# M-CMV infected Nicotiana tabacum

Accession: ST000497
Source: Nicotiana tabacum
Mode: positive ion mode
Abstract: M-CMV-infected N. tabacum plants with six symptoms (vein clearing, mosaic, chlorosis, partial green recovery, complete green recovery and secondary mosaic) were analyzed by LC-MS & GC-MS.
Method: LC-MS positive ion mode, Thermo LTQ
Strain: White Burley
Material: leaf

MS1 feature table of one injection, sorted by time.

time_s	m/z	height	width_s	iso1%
67	226.1	3.2e4	3	-
67	403.1	2.2e4	3	-
67	513.0	1.5e4	2	-
67	263.2	1.3e4	3	-
67	272.2	1.3e4	2	-
67	430.9	4.7e4	2	17
67	414.9	4.3e4	2	-
67	511.0	2.3e4	2	42
67	175.1	2.1e4	3	-
67	301.3	2.1e4	3	-
67	657.3	1.2e4	2	-
67	237.1	1.1e4	5	-
67	658.3	1.1e4	2	-
68	348.2	1.3e4	2	-
68	353.1	1.1e4	3	-
68	215.2	5.1e4	2	19
68	114.1	4.3e4	2	-
68	162.1	1.8e4	2	-
68	391.2	1.7e4	23	-
69	229.2	4.9e4	2	24
69	244.1	1.4e4	3	-
69	214.3	1.2e4	2	-
69	344.2	1.7e4	2	27
69	206.1	1.7e4	5	-
69	418.3	1.4e4	3	-
69	456.8	1.4e4	2	-
69	120.3	1.1e4	3	-
69	231.1	2.9e4	2	-
69	492.1	2.8e4	2	-
69	286.2	2.3e4	2	-
69	247.2	1.3e4	4	-
70	195.1	5.7e4	2	-
70	106.1	3.4e4	2	-
70	190.1	2.8e4	2	-
70	236.0	2.7e4	4	-
70	322.6	1.3e4	3	-
70	361.1	6.4e4	3	26
70	589.1	3.6e4	2	17
70	638.3	2.6e4	2	-
70	360.3	2.3e4	2	-
70	447.3	1.6e4	2	-
70	346.2	1.3e4	2	-
70	250.2	1.1e4	5	-
71	314.2	1.8e4	4	-
71	174.1	1.5e4	3	-
71	235.2	1.5e4	2	-
72	363.0	2.0e4	5	-
72	515.5	1.7e4	2	-
72	552.7	1.4e4	2	-
72	442.0	1.2e4	4	-
73	440.2	3.3e4	6	-
73	354.9	3.1e4	4	38
73	360.8	4.7e4	2	-
73	354.7	4.7e4	3	25
73	80.2	1.9e4	3	-
73	238.6	1.8e4	4	-
73	237.0	1.6e4	4	-
73	874.7	1.4e4	4	-
74	282.2	1.1e4	4	-
74	441.1	4.4e4	5	-
74	224.2	3.3e4	6	-
75	190.2	3.6e4	3	-
75	301.1	2.1e4	2	31
75	174.2	1.7e4	3	-
75	138.2	1.6e4	4	-
75	110.3	1.3e4	4	-
75	170.1	5.6e4	2	-
75	522.1	3.0e4	3	22
75	154.2	2.4e4	2	-
75	615.0	1.3e4	2	22
75	239.0	1.3e4	4	-
75	536.0	1.2e4	3	46
75	450.0	1.1e4	2	-
76	401.6	6.3e4	5	17
76	363.9	2.9e4	3	14
76	316.1	2.4e4	3	19
76	436.0	1.8e4	6	-
76	158.4	1.4e4	3	-
76	258.2	4.1e4	1	-
76	224.9	3.9e4	3	-
76	406.9	3.6e4	4	-
76	352.3	2.1e4	2	-
76	354.0	2.0e4	2	-
76	111.0	2.0e4	7	-
76	216.1	1.9e4	5	-
76	292.2	1.7e4	2	-
76	409.1	1.4e4	2	-
76	630.9	1.2e4	2	-
76	646.5	1.2e4	2	-
76	148.2	1.7e4	4	-
76	443.2	1.2e4	4	-
77	214.3	2.0e4	2	-
77	227.1	2.0e4	3	-
77	230.2	1.8e4	4	-
77	346.3	1.3e4	2	-
78	200.1	3.0e4	2	-
78	323.9	5.0e4	3	-
78	118.1	2.9e4	16	-
78	341.1	2.5e4	3	-
78	310.0	1.2e4	3	-
